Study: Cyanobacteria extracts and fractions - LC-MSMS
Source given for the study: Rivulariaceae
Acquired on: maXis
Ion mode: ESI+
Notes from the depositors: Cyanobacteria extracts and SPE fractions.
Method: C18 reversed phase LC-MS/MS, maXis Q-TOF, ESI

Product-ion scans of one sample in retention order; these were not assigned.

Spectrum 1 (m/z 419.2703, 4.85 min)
'90.9500': 534, '115.0635': 507, '130.9810': 460, '148.9925': 818, '250.9259': 500, '331.2071': 933, '377.2162': 1136, '378.2236': 784,
'381.3128': 480, '419.2701': 10000

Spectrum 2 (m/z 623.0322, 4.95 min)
'331.9436': 868, '393.9629': 1884, '413.9701': 1155, '415.9667': 1083, '455.9826': 1675, '475.9897': 1672, '477.9855': 3291, '540.0037': 8345,
'558.0142': 2727, '623.0322': 10000

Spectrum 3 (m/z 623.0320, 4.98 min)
'393.9627': 1864, '413.9696': 1285, '415.9659': 989, '455.9815': 1632, '475.9902': 1811, '477.9849': 3202, '540.0041': 8129, '541.0057': 959,
'558.0159': 2498, '623.0320': 10000

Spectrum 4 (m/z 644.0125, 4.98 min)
'236.9067': 693, '304.8989': 1028, '318.2218': 536, '336.2424': 10000, '451.9079': 536, '644.0114': 4067

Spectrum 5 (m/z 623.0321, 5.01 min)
'331.9432': 1200, '393.9635': 1833, '413.9718': 1245, '415.9662': 1197, '455.9827': 1919, '475.9900': 2118, '477.9850': 3521, '540.0041': 9447,
'558.0158': 3075, '623.0324': 10000

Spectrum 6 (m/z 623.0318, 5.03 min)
'331.9435': 1039, '393.9635': 1905, '413.9709': 1178, '415.9662': 1089, '455.9814': 1564, '475.9894': 1925, '477.9850': 3523, '540.0040': 8462,
'558.0149': 3000, '623.0317': 10000

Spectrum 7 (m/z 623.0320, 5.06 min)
'331.9443': 979, '393.9634': 1756, '413.9706': 1102, '455.9835': 1373, '475.9886': 1897, '477.9853': 3070, '540.0037': 8336, '541.0073': 1122,
'558.0151': 2709, '623.0315': 10000

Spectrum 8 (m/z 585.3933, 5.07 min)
'119.0586': 2659, '157.0783': 3354, '159.0947': 2352, '163.0896': 2673, '165.0692': 8765, '183.0954': 2795, '203.1257': 7671, '207.1183': 3320,
'221.1363': 10000, '585.3961': 9570

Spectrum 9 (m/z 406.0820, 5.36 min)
'130.9767': 570, '138.0670': 1064, '161.0779': 836, '332.1213': 562, '368.1058': 10000, '369.1169': 2288, '370.1043': 7925, '371.1125': 654,
'372.1010': 1489, '403.2324': 600

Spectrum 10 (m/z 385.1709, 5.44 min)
'175.0231': 742, '214.0753': 552, '224.9195': 1059, '385.1726': 10000

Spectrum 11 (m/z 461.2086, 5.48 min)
'207.0007': 2783, '278.1948': 2664, '379.1540': 2878, '397.1658': 3501, '415.1780': 7983, '416.1785': 2321, '433.1879': 10000, '434.1866': 2203,
'451.1977': 2993, '452.2016': 840

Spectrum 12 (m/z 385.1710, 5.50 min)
'91.0260': 388, '103.0279': 1152, '105.0434': 494, '121.0395': 756, '135.0604': 388, '148.0524': 392, '149.0362': 643, '150.0686': 890,
'202.0672': 367, '385.1703': 10000
